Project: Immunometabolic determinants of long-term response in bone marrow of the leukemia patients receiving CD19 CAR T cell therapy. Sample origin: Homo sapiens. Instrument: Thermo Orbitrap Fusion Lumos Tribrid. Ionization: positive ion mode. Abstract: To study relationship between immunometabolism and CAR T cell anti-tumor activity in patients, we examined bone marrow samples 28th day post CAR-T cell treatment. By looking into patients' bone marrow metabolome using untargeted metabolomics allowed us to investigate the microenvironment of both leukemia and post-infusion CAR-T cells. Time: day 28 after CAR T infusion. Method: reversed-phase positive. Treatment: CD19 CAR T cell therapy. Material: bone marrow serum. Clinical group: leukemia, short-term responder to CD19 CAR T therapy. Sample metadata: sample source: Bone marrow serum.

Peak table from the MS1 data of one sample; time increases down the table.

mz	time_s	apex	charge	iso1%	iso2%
379.2823	671	2.7e6	-	-	-
228.1263	671	2.6e6	-	-	-
414.2181	671	2.2e6	-	-	-
396.1994	671	1.7e6	-	-	-
339.2893	671	1.6e6	-	-	-
413.2181	671	1.3e6	-	-	-
776.5412	671	8.2e5	-	-	-
785.9451	671	1.5e6	-	-	-
718.5004	671	1.4e6	-	-	-
253.1046	671	1.3e6	-	-	-
829.5591	671	1.3e6	-	-	-
757.1279	671	1.3e6	-	-	-
748.5224	671	9.1e5	-	-	-
810.0666	671	9.0e5	-	-	-
775.5312	671	7.6e5	-	-	-
812.7623	672	8.0e5	-	-	-
186.9811	672	4.9e6	-	-	-
768.3352	672	1.7e6	-	-	-
739.1170	672	1.7e6	-	-	-
748.1216	672	1.7e6	-	-	-
217.1048	672	1.3e6	-	-	-
794.9514	672	1.2e6	-	-	-
794.5500	672	1.2e6	-	-	-
698.2887	672	1.1e6	-	-	-
768.5892	672	1.1e6	-	-	-
101.0108	672	9.1e5	-	-	-
514.2412	673	3.9e6	1	38	-
535.2518	673	1.5e6	-	-	-
539.4307	673	1.4e6	-	-	-
447.3472	673	1.4e6	-	-	-
131.5335	673	1.3e6	-	-	-
844.5839	673	1.0e6	-	-	-
862.1939	673	9.7e5	-	-	-
861.4930	673	8.8e5	-	-	-
414.2489	673	7.7e5	-	-	-
492.3167	673	7.7e5	-	-	-
561.4128	673	3.9e6	1	41	-
503.4095	673	1.8e6	-	-	-
745.5182	673	1.5e6	-	-	-
786.1460	673	1.4e6	-	-	-
710.0978	673	1.3e6	-	-	-
596.3494	673	1.2e6	-	-	-
145.9544	673	1.1e6	-	-	-
787.5404	673	1.0e6	-	-	-
841.5777	673	9.2e5	-	-	-
718.9038	673	9.2e5	-	-	-
691.9832	673	8.2e5	2	127	-
319.1942	673	7.7e5	-	-	-
226.1803	674	1.5e6	-	-	-
756.9281	674	1.2e6	-	-	-
565.3717	674	1.2e6	-	-	-
739.5186	674	1.0e6	-	-	-
209.1537	674	9.5e5	-	-	-
723.8373	674	9.5e5	-	-	-
745.1196	674	9.0e5	-	-	-
554.4782	674	8.3e5	-	-	-
469.3888	675	4.4e6	1	31	-
491.3709	675	1.9e6	-	-	-
433.3677	675	1.1e6	-	-	-
806.3586	675	1.0e6	-	-	-
526.3064	675	1.0e6	-	-	-
758.3709	675	9.0e5	-	-	-
563.4283	675	4.0e6	1	42	-
777.5411	675	1.8e6	-	-	-
759.5311	675	1.3e6	-	-	-
780.0385	675	1.0e6	-	-	-
815.1648	676	1.5e6	-	-	-
768.7377	676	1.4e6	-	-	-
768.5381	676	1.1e6	-	-	-
797.7542	676	9.8e5	-	-	-
864.5974	676	9.0e5	-	-	-
140.9856	677	6.7e6	-	-	-
824.5745	677	1.3e6	-	-	-
721.5051	677	1.2e6	-	-	-
835.5790	677	1.2e6	-	-	-
730.5087	677	1.0e6	-	-	-
835.9791	677	8.3e5	-	-	-
797.5511	677	1.3e6	-	-	-
699.4873	677	1.1e6	-	-	-
709.8978	677	1.1e6	-	-	-
826.5689	677	1.0e6	-	-	-
908.6295	677	8.9e5	-	-	-
751.5280	677	8.6e5	-	-	-
765.0305	677	7.9e5	-	-	-
771.5362	677	7.8e5	-	-	-
178.2874	678	4.1e6	-	-	-
798.8097	678	9.1e5	-	-	-
763.5255	678	9.0e5	-	-	-
228.1961	679	1.9e6	-	-	-
759.7294	679	1.4e6	-	-	-
244.1909	679	1.4e6	-	-	-
740.5228	679	1.2e6	-	-	-
142.9912	679	1.2e6	-	-	-
824.3261	680	9.4e5	-	-	-
469.3886	680	3.3e6	-	-	-
459.2660	680	3.1e6	1	31	-
504.3203	680	1.8e6	-	-	-
334.1862	680	1.5e6	-	-	-
433.3676	680	9.5e5	-	-	-
704.1923	680	9.0e5	-	-	-
